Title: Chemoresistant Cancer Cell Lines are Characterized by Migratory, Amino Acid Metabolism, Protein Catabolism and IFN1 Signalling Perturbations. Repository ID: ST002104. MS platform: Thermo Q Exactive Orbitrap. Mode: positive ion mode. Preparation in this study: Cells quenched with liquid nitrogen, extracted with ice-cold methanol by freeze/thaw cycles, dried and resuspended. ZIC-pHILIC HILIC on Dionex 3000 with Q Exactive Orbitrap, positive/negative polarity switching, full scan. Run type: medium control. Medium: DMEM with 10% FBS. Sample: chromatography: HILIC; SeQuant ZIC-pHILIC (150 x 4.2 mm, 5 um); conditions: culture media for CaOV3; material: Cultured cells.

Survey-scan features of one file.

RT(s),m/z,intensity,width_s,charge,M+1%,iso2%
246,680.5769,8.9e5,30,-,-,-
247,739.6058,2.2e6,35,-,-,-
247,651.5402,1.1e6,18,-,-,-
247,403.2332,8.8e5,17,-,-,-
247,524.4122,7.9e5,15,-,-,-
248,370.7531,1.2e6,25,-,-,-
248,745.5581,9.5e5,18,-,-,-
248,366.3735,8.2e5,5,-,-,-
248,324.8656,7.8e5,14,-,-,-
248,239.1389,7.1e5,10,-,-,-
249,593.6419,2.6e6,34,-,-,-
249,144.9653,1.4e6,17,-,-,-
249,145.0045,1.1e6,8,-,-,-
249,790.6206,7.9e5,26,-,-,-
249,834.5999,7.4e5,5,-,-,-
250,595.6404,1.6e6,25,-,-,-
250,412.7829,1.3e6,24,-,-,-
250,358.2069,9.3e5,7,-,-,-
250,371.2272,9.3e5,12,-,-,-
250,255.1592,8.6e5,7,-,-,-
250,505.7113,7.8e5,24,-,-,-
250,622.3643,7.7e5,16,-,-,-
251,578.3389,1.5e6,13,-,-,-
251,691.5294,1.2e6,33,-,-,-
251,715.3969,8.7e5,9,-,-,-
252,192.1020,3.0e6,10,-,-,-
252,179.0911,9.9e5,11,-,-,-
252,508.7063,8.6e5,24,-,-,-
253,680.5202,4.0e6,33,-,-,-
253,500.7133,3.1e6,52,-,-,-
253,193.1436,1.7e6,11,-,-,-
253,128.1071,1.6e6,31,-,-,-
253,482.2270,1.6e6,10,-,-,-
253,196.1181,1.1e6,7,-,-,-
253,712.3828,9.3e5,18,-,-,-
253,720.5633,8.9e5,23,-,-,-
253,707.5996,7.5e5,5,-,-,-
253,784.5821,7.2e5,17,-,-,-
253,597.6384,7.0e5,6,-,-,-
253,338.3631,6.7e5,18,-,-,-
253,434.1806,8.4e5,8,-,-,-
253,281.1611,8.3e5,14,-,-,-
253,607.5646,7.1e5,15,-,-,-
254,314.1804,9.3e5,8,-,-,-
254,341.7635,8.9e5,4,-,-,-
254,210.1699,6.6e5,10,-,-,-
255,257.1496,1.2e6,24,-,-,-
255,145.0302,8.7e5,21,-,-,-
255,745.4268,7.1e5,6,-,-,-
257,230.1751,3.1e6,9,-,-,-
257,327.2012,2.5e6,10,-,-,-
257,372.7513,1.4e6,34,-,-,-
258,212.1646,2.3e6,9,-,-,-
259,249.1345,1.1e6,17,-,-,-
260,534.3123,1.9e6,13,1,42,-
261,591.6440,2.3e6,37,-,-,-
261,438.2006,2.2e6,7,-,-,-
261,144.1019,1.1e6,8,-,-,-
261,503.7136,8.8e5,24,-,-,-
261,215.1278,8.7e5,13,-,-,-
261,249.1846,6.7e5,50,-,-,-
262,341.2625,2.7e6,33,-,-,-
262,233.1383,1.0e6,12,-,-,-
262,580.5387,7.5e5,37,-,-,-
262,719.5605,1.9e6,23,-,-,-
262,144.9726,1.8e6,18,-,-,-
262,416.7791,1.5e6,26,-,-,-
262,146.9682,1.1e6,14,-,-,-
263,374.7495,1.2e6,31,-,-,-
263,770.6679,8.6e5,12,-,-,-
264,156.1384,9.3e5,20,-,-,-
264,239.1389,8.6e5,10,-,-,-
265,490.2861,3.6e6,11,1,25,-
265,460.2174,1.0e6,5,-,-,-
265,111.1168,7.8e5,27,-,-,-
265,684.5706,7.7e5,13,-,-,-
266,506.7080,2.9e6,35,-,-,-
266,475.3255,1.0e6,9,-,-,-
267,682.5740,7.9e5,29,-,-,-
268,184.0606,3.0e6,5,-,-,-
268,426.3211,2.3e6,7,1,29,-
268,234.2063,2.2e6,8,-,-,-
268,578.2982,1.3e6,4,-,-,-
268,505.2968,6.8e5,5,-,-,-
269,216.1594,3.0e6,5,-,-,-
269,240.1231,2.7e6,5,-,-,-
269,466.2009,2.7e6,5,-,-,-
269,413.2874,2.2e6,4,-,-,-
269,198.1489,2.1e6,5,-,-,-
269,374.1709,1.4e6,7,-,-,-
269,374.1146,1.4e6,6,-,-,-
269,243.1976,1.4e6,5,-,-,-
269,185.1285,1.0e6,21,-,-,-
269,218.1388,1.0e6,9,-,-,-
269,940.7710,8.8e5,6,-,-,-
269,483.3427,8.7e5,6,-,-,-
269,200.1283,7.6e5,18,-,-,-
269,776.5695,6.6e5,12,-,-,-
270,350.1479,3.7e6,4,-,-,-
270,402.2111,3.6e6,4,-,-,-
270,169.0860,3.4e6,5,-,-,-
270,252.1443,3.1e6,4,-,-,-
270,204.1232,2.9e6,5,-,-,-
270,217.1069,2.6e6,5,-,-,-
270,208.0969,2.0e6,4,-,-,-
270,183.1019,1.9e6,4,-,-,-
270,187.0966,1.6e6,5,-,-,-
270,271.1658,1.5e6,5,-,-,-
270,214.1075,1.4e6,4,-,-,-
270,400.2178,1.3e6,4,-,-,-
270,201.1124,1.2e6,5,-,-,-
270,228.1229,1.1e6,7,-,-,-
270,320.2069,1.1e6,4,-,-,-
270,444.2442,1.0e6,4,-,-,-
270,141.0911,9.9e5,5,-,-,-
270,167.1066,9.8e5,5,-,-,-
270,199.0966,9.3e5,8,-,-,-
270,116.0707,8.3e5,24,-,-,-
270,185.1174,8.0e5,9,-,-,-
270,246.1335,7.2e5,8,-,-,-
270,211.1333,7.1e5,4,-,-,-
271,372.2491,3.8e6,4,-,-,-
271,378.1770,3.6e6,4,-,-,-
271,243.1338,3.1e6,4,-,-,-
271,186.1126,2.9e6,4,-,-,-
271,235.1178,2.1e6,5,-,-,-
271,528.2012,1.9e6,4,-,-,-
271,356.1913,1.6e6,5,-,-,-
271,188.0919,1.5e6,3,-,-,-
271,226.1074,1.3e6,4,-,-,-
271,277.1177,1.3e6,4,-,-,-
271,174.1126,1.1e6,5,-,-,-
271,171.1016,1.1e6,6,-,-,-
271,130.0862,8.5e5,15,-,-,-
271,190.1076,8.5e5,25,-,-,-
271,222.1122,8.2e5,5,-,-,-
271,189.1234,8.1e5,8,-,-,-
271,185.0809,8.0e5,5,-,-,-
271,232.1181,7.5e5,6,-,-,-
272,212.1492,3.1e6,5,-,-,-
272,91.0545,2.6e6,8,-,-,-
272,276.1810,1.4e6,5,-,-,-
272,211.1079,1.1e6,6,-,-,-
272,209.1649,1.0e6,10,-,-,-
272,301.1282,7.4e5,7,-,-,-
272,383.2971,6.9e5,5,-,-,-
272,374.3271,6.9e5,14,-,-,-
272,250.1646,7.1e5,11,-,-,-
273,720.5636,7.2e5,11,-,-,-
274,349.3138,3.2e6,9,-,-,-
274,462.3490,3.0e6,15,2,62,-
274,160.0968,2.4e6,10,-,-,-
274,480.3163,1.2e6,24,-,-,-
274,260.1854,8.3e5,8,-,-,-
274,227.1385,7.3e5,6,-,-,-
275,711.5737,2.2e6,20,-,-,-
275,188.1282,1.2e6,16,-,-,-
275,647.4583,1.0e6,23,-,-,-
275,144.9384,9.8e5,12,-,-,-
275,419.0565,7.8e5,5,-,-,-
275,142.0861,6.7e5,40,-,-,-
276,267.1451,2.6e6,15,-,-,-
276,330.1235,1.3e6,7,-,-,-
276,452.2847,9.2e5,32,-,-,-
276,315.1743,7.8e5,11,-,-,-
276,314.2775,6.9e5,13,-,-,-
277,253.1281,2.4e6,9,-,-,-
278,739.6057,2.1e6,19,-,-,-
278,179.0735,8.2e5,11,-,-,-
278,402.3391,7.1e5,19,-,-,-
278,977.8340,6.8e5,15,-,-,-
279,170.1175,1.3e6,15,-,-,-
280,158.0812,1.0e6,18,-,-,-
280,146.9567,8.6e5,8,-,-,-
280,591.4963,8.0e5,35,-,-,-
281,141.1136,2.8e6,85,-,-,-
281,355.2224,1.4e6,24,-,-,-
281,271.1572,8.3e5,10,-,-,-
282,144.9666,1.6e6,22,-,-,-
282,145.0305,1.4e6,12,-,-,-
282,389.8119,1.0e6,5,-,-,-
282,239.1137,9.5e5,6,-,-,-
282,697.5218,9.2e5,7,-,-,-
282,194.1176,9.1e5,35,-,-,-
282,395.2153,1.9e6,26,-,-,-
282,146.9681,1.3e6,19,-,-,-
282,144.9351,1.3e6,12,-,-,-
282,145.0076,9.4e5,12,-,-,-
283,354.1200,1.1e6,10,-,-,-
283,390.3141,8.5e5,17,-,-,-
285,132.1019,1.8e6,98,-,-,-
285,131.9616,1.0e6,85,-,-,-
285,91.0543,8.6e5,14,-,-,-
286,186.1239,1.0e6,69,-,-,-
286,106.0863,8.0e5,32,-,-,-
286,187.0600,7.2e5,13,-,-,-
287,349.7659,3.2e6,26,-,-,-
287,418.2912,1.5e6,26,-,-,-
287,144.1025,8.8e5,25,-,-,-
287,370.7535,7.5e5,16,-,-,-
